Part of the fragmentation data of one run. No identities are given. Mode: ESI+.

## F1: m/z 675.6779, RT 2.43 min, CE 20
ProductMz;Height [%]
528.3035;100.0
323.1852;99.3
324.1889;89.1
434.1871;89.1
267.1234;83.9
59.0501;81.1
490.2505;79.4
472.2379;76.4
117.0913;55.3
433.1862;53.2
471.2406;43.8
416.1792;42.3
527.3024;40.2
268.1273;39.6
489.2476;39.4
415.1788;32.4
118.0949;24.5
133.0859;21.7
546.3146;19.3
175.1325;19.0
165.0515;16.2
552.6801;14.9

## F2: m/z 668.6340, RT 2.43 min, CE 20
ProductMz;Height [%]
71.0900;100.0
412.3067;33.3
71.0942;27.2
650.5383;23.1
199.1332;18.9
59.0502;13.3
117.0916;11.7
89.0602;8.9
133.0861;8.9
233.1759;8.3
215.1296;8.1
108.0133;7.8
73.0296;7.7
144.9424;7.2
129.0756;7.1

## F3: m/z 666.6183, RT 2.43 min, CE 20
ProductMz;Height [%]
59.0501;100.0
117.0914;69.5
175.1329;31.2
233.1733;12.6
115.0760;11.2
176.1363;8.7
657.5484;7.4
118.0949;7.0
283.2672;6.3
439.1362;6.1
637.0584;6.1
57.0346;5.0

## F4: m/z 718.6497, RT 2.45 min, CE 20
ProductMz;Height [%]
184.0738;100.0
133.0865;99.7
89.0606;98.9
656.8398;62.1
333.6618;53.4
177.1136;49.6
76.0833;47.1

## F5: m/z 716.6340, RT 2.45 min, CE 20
ProductMz;Height [%]
133.0862;100.0
89.0604;77.8
101.0602;54.5
177.1126;46.7
59.0501;46.0
117.0917;32.6
503.3051;24.9
475.1975;20.1
309.1340;15.6
385.8134;15.0
175.1334;14.9
365.1964;14.8
233.1749;14.4
87.0448;14.0
221.1378;12.6
457.1882;10.9
283.1757;8.2
459.2861;7.8
57.0346;7.6
131.0703;6.7
283.2626;6.0
415.1718;5.8

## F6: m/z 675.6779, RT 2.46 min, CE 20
ProductMz;Height [%]
117.0917;100.0
59.0500;86.4
267.1247;51.1
434.1902;46.2
528.3013;43.5
175.1331;33.4
324.1885;32.4
472.2420;27.9
323.1860;27.4
527.2962;24.1
416.1847;23.9
415.1774;21.4
115.0758;19.9
490.2500;18.2
69.9712;17.4
174.9921;17.4
323.3303;17.2
357.8210;16.7
544.1309;16.6
376.2104;16.5

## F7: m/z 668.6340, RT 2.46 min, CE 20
ProductMz;Height [%]
412.3119;100.0
59.0502;44.2
199.1337;39.3
650.5438;39.2
117.0916;36.6
133.0862;27.5
233.1747;23.3
227.2010;22.5
313.2726;20.6
519.3840;18.6
156.9788;18.1
165.0611;16.9
219.2344;16.9
152.9253;16.8
156.0702;16.8
623.5059;16.5
55.9175;15.0

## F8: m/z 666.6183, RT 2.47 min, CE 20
ProductMz;Height [%]
59.0501;100.0
117.0915;73.6
71.0891;63.7
71.0936;38.0
175.1332;37.0
233.1744;18.1
71.0964;13.7
57.0344;13.7
89.0603;11.5
133.0866;9.8
283.2643;8.4
118.0948;8.4
60.0535;8.3
234.1775;7.3
190.1208;7.1
176.1357;5.9
63.9088;5.7
68.0649;5.6
80.0616;5.5

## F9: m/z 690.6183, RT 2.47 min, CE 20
ProductMz;Height [%]
59.0501;100.0
378.2652;95.5
117.0914;68.7
171.1378;55.1
87.0448;46.6
452.3024;31.5
549.1310;30.8

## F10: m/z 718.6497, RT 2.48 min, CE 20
ProductMz;Height [%]
133.0864;100.0
184.0737;80.3
89.0603;77.9
59.0501;48.7
543.7632;45.5
593.0690;40.2
630.6960;39.6
192.7773;38.4
209.0420;35.2
414.9954;34.3

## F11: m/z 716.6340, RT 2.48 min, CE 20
ProductMz;Height [%]
133.0861;100.0
101.0603;87.6
89.0603;82.8
59.0501;79.4
117.0917;68.6
177.1122;62.3
385.8132;35.9
175.1332;35.3
309.1341;34.3
233.1754;34.2
365.1951;31.3
503.3075;30.8
475.1989;24.7
87.0448;24.6
457.1846;17.4
221.1391;15.7
109.0755;13.6
513.2439;12.5
322.1252;12.4
115.0755;12.2
495.4266;11.7
131.0707;11.7

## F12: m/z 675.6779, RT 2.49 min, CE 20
ProductMz;Height [%]
59.0501;100.0
117.0915;71.0
175.1340;23.6
324.1885;23.2
118.0949;20.9
323.1842;20.2
433.1850;19.2
225.7630;18.8
116.0120;18.7
334.7405;18.2
191.2018;17.5
101.0959;17.4
122.8856;17.4
217.8801;17.0
62.9624;16.5

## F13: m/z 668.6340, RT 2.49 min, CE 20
ProductMz;Height [%]
59.0501;100.0
412.3093;72.1
650.5391;45.9
199.1330;45.6
117.0914;44.4
133.0861;42.4
369.3033;25.1
442.2678;25.0
95.0862;24.5
385.8017;23.9
395.3164;23.5
153.8644;22.9
290.1419;22.6
67.0855;21.5
213.1900;20.9

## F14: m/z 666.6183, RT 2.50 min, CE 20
ProductMz;Height [%]
59.0501;100.0
117.0915;69.0
175.1330;36.0
233.1752;22.8
115.0760;19.4
57.0346;12.7
133.0863;11.1
99.0813;9.0
87.0452;8.7
522.4065;8.4
330.6862;7.1
137.1071;6.6
104.9282;6.4
184.0737;6.3
80.0871;6.3

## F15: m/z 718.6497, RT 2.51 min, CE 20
ProductMz;Height [%]
59.0501;100.0
133.0863;67.4
184.0734;57.8
117.0918;42.6
89.0602;41.0
73.0296;36.7
481.0887;35.5
616.3811;31.4
303.2668;27.2

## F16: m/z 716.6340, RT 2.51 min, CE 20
ProductMz;Height [%]
101.0603;100.0
59.0501;93.5
89.0604;87.9
133.0862;86.6
117.0913;58.8
309.1338;42.8
177.1124;41.9
475.1960;41.3
365.1958;37.4
175.1333;31.6
385.8099;30.3
457.1858;30.1
233.1749;22.0
513.2482;20.5
415.1753;19.9
531.2598;18.2
71.0861;16.5
57.0345;16.2
103.0758;16.0
115.0760;15.8
87.0449;13.8
269.1680;13.6

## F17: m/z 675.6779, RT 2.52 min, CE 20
ProductMz;Height [%]
59.0501;100.0
117.0913;81.0
175.1326;49.3
115.0763;22.1
89.0606;19.7
336.8228;17.8
390.2353;17.6

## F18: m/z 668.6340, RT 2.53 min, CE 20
ProductMz;Height [%]
117.0916;100.0
59.0501;94.9
199.1339;46.8
175.1335;43.2
412.3097;39.2
174.0834;35.8
168.8923;35.4
462.7649;34.3
349.8626;32.2

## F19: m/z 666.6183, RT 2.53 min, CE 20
ProductMz;Height [%]
59.0501;100.0
117.0912;56.4
175.1333;34.5
233.1752;20.8
115.0759;14.8
283.2643;11.7
118.0949;9.6
57.0345;8.4
73.0292;8.2
634.9344;7.4
87.0448;6.6
417.3153;6.4
217.2435;6.4
60.0533;6.0
227.9938;5.9
619.3676;5.9
89.0605;5.8
133.0862;5.6
176.0079;5.3
176.1366;5.1
99.0814;5.1

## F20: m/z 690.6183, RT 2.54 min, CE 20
ProductMz;Height [%]
71.0920;100.0
59.0501;27.8
71.0950;20.8
117.0916;20.2
171.1384;14.7
71.0871;13.7
233.1736;9.9
175.1321;9.3
378.2682;8.7
133.0864;8.3
89.0603;7.6
87.0449;7.3
638.0604;7.0
52.0155;6.6
393.7455;6.5
241.2855;6.4
279.0132;6.3
348.0764;5.9
461.1735;5.9

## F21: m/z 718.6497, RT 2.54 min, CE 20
ProductMz;Height [%]
184.0730;100.0
89.0602;93.1
257.8760;90.5
59.0502;88.6
510.2455;85.5
133.0859;82.8
149.0635;79.7
504.7924;75.5
56.8936;74.7
309.8878;70.8

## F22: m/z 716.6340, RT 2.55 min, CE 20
ProductMz;Height [%]
59.0501;100.0
101.0602;97.5
133.0864;59.9
117.0913;59.2
89.0606;51.9
309.1340;41.0
177.1128;38.2
475.1978;33.2
175.1327;26.6
365.1964;21.7
457.1878;21.6
87.0449;19.9
57.0344;18.0
513.2452;17.2
385.8122;16.6
73.0293;16.4
115.0758;15.9
631.0930;13.6
131.0887;13.5
415.1739;13.2
124.0811;12.7
103.0761;12.0

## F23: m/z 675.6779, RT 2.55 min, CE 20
ProductMz;Height [%]
59.0502;100.0
117.0912;70.8
115.0759;17.7
118.0952;16.6
523.6855;15.0
101.0972;14.8
416.7495;14.4
102.0701;13.8
64.0892;12.5

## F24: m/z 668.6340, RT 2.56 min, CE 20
ProductMz;Height [%]
59.0500;100.0
117.0912;61.2
199.1329;53.0
215.1279;35.1
89.0603;29.5
64.9768;28.7
602.3170;28.6
87.0449;28.5
147.1628;27.5
133.1721;26.0
97.1295;23.8
332.1995;23.4
54.9514;23.3
121.1351;21.6

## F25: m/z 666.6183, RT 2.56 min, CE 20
ProductMz;Height [%]
59.0501;100.0
117.0916;60.9
175.1326;28.6
233.1750;17.7
115.0755;10.4
283.2641;8.9
101.0969;8.7
57.0345;8.5
89.0608;7.1
133.0856;6.7
463.5525;6.6
276.7353;6.2
156.8548;5.9
126.9757;5.8
155.0069;5.7
195.1467;5.5

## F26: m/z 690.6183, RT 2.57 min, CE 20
ProductMz;Height [%]
59.0501;100.0
117.0913;54.5
171.1380;44.2
87.0446;34.3
175.1327;34.2
89.0604;31.1
233.1748;29.9
257.8908;23.9
439.4242;23.8
384.1888;21.7
288.8432;21.6
248.7406;21.0
135.8608;20.9
257.9218;20.3

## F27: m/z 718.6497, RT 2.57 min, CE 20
ProductMz;Height [%]
71.0902;100.0
71.0942;19.8
184.0735;11.9
59.0500;8.7
107.9667;7.3
548.1135;6.8
63.0677;6.1
94.0213;5.9
133.9137;5.9

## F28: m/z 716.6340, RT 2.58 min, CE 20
ProductMz;Height [%]
59.0501;100.0
101.0603;94.9
117.0915;64.9
89.0603;50.0
133.0862;38.0
177.1126;36.1
175.1332;32.7
385.8115;24.2
475.1962;24.2
309.1341;20.7
101.0966;18.5
87.0448;18.1
146.0941;17.4
233.1748;15.8
57.0345;15.3
336.8495;13.2
190.1203;12.5
365.1978;12.1
457.1826;11.5
115.0755;11.4
174.1267;10.5
124.0807;10.4

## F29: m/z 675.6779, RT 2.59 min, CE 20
ProductMz;Height [%]
117.0915;100.0
59.0501;94.5
175.1335;33.1
133.0857;18.9
394.4432;18.8
646.0443;18.7
343.7550;17.8
351.3621;17.8
168.1437;17.4
495.2195;17.2
409.8092;15.6
181.8437;15.4
95.0829;15.1
177.1113;14.7
108.8745;13.5

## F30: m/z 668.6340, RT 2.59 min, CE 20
ProductMz;Height [%]
59.0501;100.0
117.0913;87.3
199.1329;64.2
133.0858;51.5
227.2008;44.9
595.9492;44.9
87.0452;43.1
595.3939;40.8
177.1129;39.6
438.3099;38.2
106.0751;34.9
294.7173;33.5

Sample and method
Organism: Homo sapiens
MS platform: Thermo Q Exactive Plus Orbitrap
Material: adipose tissue
Clinical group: obese
Sample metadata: depot location: Subcutaneous
Title: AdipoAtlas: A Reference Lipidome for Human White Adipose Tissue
